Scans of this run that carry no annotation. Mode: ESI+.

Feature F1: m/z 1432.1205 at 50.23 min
(732.560) 100
(727.474) 31
(915.734) 26
(733.872) 24
(728.818) 21
(695.704) 15
(884.733) 14
(913.964) 13
(912.819) 13
(701.584) 12
(700.486) 12
(910.554) 11
(1372.838) 10
(899.678) 10

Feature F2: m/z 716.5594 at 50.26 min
(184.039) 100
(671.362) 5
(698.237) 4
(681.646) 3
(305.292) 3
(508.382) 3
(375.222) 3
(656.396) 3
(332.407) 2
(657.723) 2
(524.389) 1
(166.086) 1
(543.499) 1

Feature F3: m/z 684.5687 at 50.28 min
(265.272) 100
(264.268) 92
(266.275) 36
(253.272) 13
(252.268) 13
(283.282) 12
(282.279) 10
(284.286) 4
(254.275) 4
(506.520) 2
(256.263) 2
(95.086) 2
(257.266) 2
(267.288) 1

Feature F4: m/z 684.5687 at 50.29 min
(504.548) 100
(264.247) 48
(265.281) 44
(503.556) 36
(522.573) 33
(502.553) 17
(266.208) 15
(506.654) 14
(521.578) 11
(505.530) 9
(520.651) 6
(282.273) 3
(444.449) 3
(610.402) 2

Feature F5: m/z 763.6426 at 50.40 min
(665.455) 100
(184.073) 62
(325.159) 23
(343.168) 10
(185.077) 8
(578.523) 7
(345.184) 5
(186.076) 4
(125.110) 3
(297.162) 3
(327.172) 3
(157.177) 2
(676.399) 2
(712.839) 2

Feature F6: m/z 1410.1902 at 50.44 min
(705.644) 100
(888.644) 59
(678.574) 27
(732.592) 18
(704.809) 7
(706.614) 4
(889.561) 4
(692.684) 3
(746.610) 3
(719.643) 3
(915.599) 3
(890.667) 3
(703.607) 2
(707.597) 2

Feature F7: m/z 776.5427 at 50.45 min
(591.621) 100
(184.112) 89
(678.734) 41
(392.357) 22
(641.292) 15
(636.403) 15
(608.691) 13
(577.635) 12
(733.392) 12
(510.550) 11
(356.209) 11
(723.305) 8
(657.034) 8
(385.375) 7

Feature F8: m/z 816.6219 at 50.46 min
(183.989) 100
(788.111) 36
(798.662) 27
(468.874) 25
(770.649) 15
(773.528) 15
(523.454) 14
(718.785) 13
(529.369) 12
(576.474) 12
(743.645) 11
(522.282) 10
(371.247) 9
(548.609) 8

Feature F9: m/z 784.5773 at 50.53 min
(183.971) 100
(184.974) 16
(186.040) 11
(725.542) 6
(776.000) 4
(766.689) 3
(697.677) 2
(503.315) 2
(546.482) 2
(724.577) 2
(749.649) 1
(198.148) 1
(437.338) 1
(649.527) 1

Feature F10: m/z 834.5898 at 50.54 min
(184.006) 100
(184.990) 16
(186.107) 6
(566.309) 5
(568.262) 5
(816.852) 5
(524.679) 4
(735.569) 4
(579.022) 3
(289.333) 3
(550.119) 3
(736.618) 3
(570.622) 3
(606.609) 2

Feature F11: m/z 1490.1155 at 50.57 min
(758.575) 100
(732.570) 93
(746.609) 13
(772.620) 13
(941.637) 6
(1431.111) 6
(915.666) 5
(756.647) 3
(733.618) 3
(783.720) 2
(759.733) 1

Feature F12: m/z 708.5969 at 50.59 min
(184.073) 100
(185.077) 31
(186.077) 19
(125.000) 3
(187.081) 1

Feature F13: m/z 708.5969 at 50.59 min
(183.983) 100
(185.060) 41
(584.477) 20
(690.719) 10
(706.529) 10
(610.672) 9
(376.149) 9
(186.002) 8
(672.595) 7
(171.055) 6
(468.397) 5
(479.088) 4
(275.998) 2
(371.891) 2

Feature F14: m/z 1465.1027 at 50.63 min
(732.639) 100
(733.588) 33
(746.612) 15
(915.569) 6
(747.643) 6
(758.626) 4
(916.713) 3
(706.708) 3
(1405.194) 2
(942.735) 2
(759.575) 2
(1406.123) 2
(941.802) 2
(817.701) 1

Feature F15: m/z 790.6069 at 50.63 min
(184.084) 100
(605.620) 33
(692.509) 23
(649.495) 16
(603.531) 13
(524.262) 10
(731.613) 8
(505.316) 6
(262.236) 5
(623.597) 4
(629.299) 3
(282.999) 2
(661.506) 2
(570.905) 2

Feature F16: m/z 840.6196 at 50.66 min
(822.718) 100
(823.557) 21
(586.526) 20
(434.524) 20
(476.381) 19
(183.999) 18
(581.711) 16
(516.261) 15
(804.619) 15
(788.602) 13
(280.084) 13
(529.300) 11
(688.094) 11
(504.338) 11

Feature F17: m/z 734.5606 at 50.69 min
(184.046) 100
(185.045) 29
(186.055) 13
(482.478) 4
(498.410) 1

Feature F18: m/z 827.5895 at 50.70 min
(184.073) 100
(527.256) 22
(305.980) 20
(104.107) 14
(185.078) 10
(488.596) 7
(468.988) 6
(414.341) 6
(718.598) 6
(606.913) 6
(232.043) 6
(558.148) 5
(281.298) 5

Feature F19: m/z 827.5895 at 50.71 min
(735.724) 100
(768.603) 76
(527.426) 62
(767.017) 34
(789.862) 33
(739.618) 33
(769.559) 32
(811.006) 25
(520.505) 22
(809.777) 21
(184.066) 19
(354.111) 17
(393.214) 11
(716.668) 10

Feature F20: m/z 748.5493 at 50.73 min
(184.120) 100
(198.137) 77
(624.697) 35
(650.726) 26
(185.060) 26
(200.114) 19
(199.185) 18
(729.964) 15
(563.746) 13
(443.265) 12
(730.569) 11
(705.587) 10
(731.870) 9
(712.112) 8

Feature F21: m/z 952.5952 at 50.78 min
(628.694) 100
(934.697) 42
(698.371) 24
(692.627) 24
(264.319) 21
(611.637) 18
(479.223) 17
(881.695) 15
(262.305) 12
(917.630) 9
(701.249) 8
(502.905) 7
(635.333) 6
(702.630) 5

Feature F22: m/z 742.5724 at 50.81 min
(184.044) 100
(683.592) 10
(575.565) 8
(375.242) 7
(671.263) 7
(618.678) 7
(730.159) 5
(724.781) 5
(293.262) 4
(403.405) 4
(718.236) 4
(404.334) 4
(502.282) 3
(619.526) 3

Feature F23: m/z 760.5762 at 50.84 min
(184.013) 100
(185.001) 26
(185.980) 12
(619.623) 2

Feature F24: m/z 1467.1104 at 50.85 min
(733.594) 100
(734.580) 80
(732.580) 60
(735.612) 21
(748.625) 16
(747.609) 13
(746.598) 11
(759.663) 10
(917.747) 9
(760.620) 8
(916.808) 6
(1408.152) 6
(706.681) 6
(708.579) 5

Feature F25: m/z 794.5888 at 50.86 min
(611.424) 100
(184.038) 82
(735.535) 79
(612.463) 23
(736.548) 19
(464.386) 14
(603.433) 9
(692.470) 8
(529.274) 7
(523.405) 7
(185.944) 7
(374.195) 7
(237.969) 6
(751.610) 6

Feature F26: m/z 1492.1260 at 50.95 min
(759.604) 100
(733.596) 92
(758.615) 88
(732.618) 81
(760.599) 25
(734.600) 19
(773.628) 16
(747.638) 16
(772.632) 13
(746.609) 12
(1432.044) 8
(916.657) 7
(942.654) 7
(941.673) 5

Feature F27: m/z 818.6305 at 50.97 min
(720.565) 100
(184.147) 99
(800.769) 89
(760.604) 60
(759.649) 45
(763.675) 34
(667.233) 28
(762.474) 23
(618.817) 19
(721.636) 16
(633.880) 12
(635.596) 11
(519.219) 10
(415.266) 10

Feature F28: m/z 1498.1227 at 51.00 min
(766.639) 100
(732.610) 51
(758.649) 25
(740.649) 22
(746.625) 10
(780.592) 10
(716.583) 8
(915.699) 8
(782.676) 8
(1439.168) 6
(764.652) 4
(765.699) 3
(949.758) 3
(767.579) 3

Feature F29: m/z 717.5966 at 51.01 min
(184.039) 100
(549.417) 26
(595.536) 24
(298.204) 23
(662.873) 18
(674.621) 16
(185.076) 15
(378.188) 14
(478.305) 13
(557.271) 10
(435.330) 10
(700.450) 8
(679.183) 8
(281.240) 7

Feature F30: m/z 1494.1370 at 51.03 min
(760.659) 100
(733.707) 70
(759.648) 65
(734.653) 57
(758.646) 40
(735.619) 38
(761.613) 36
(732.604) 25
(1434.229) 16
(736.768) 14
(748.717) 11
(774.756) 11
(775.836) 11
(772.663) 10

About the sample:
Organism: Homo sapiens
Mass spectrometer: LTQ Orbitrap Velos
Time: 12 h
Strain: Calu-3
Method: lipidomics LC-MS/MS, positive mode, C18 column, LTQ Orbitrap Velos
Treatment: pandemic H1N1 influenza virus (Cal04)
Material: cultured lung cells, lipid extract
Extract: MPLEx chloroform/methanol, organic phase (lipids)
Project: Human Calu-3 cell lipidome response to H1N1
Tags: omics, lipidomics, H7N9
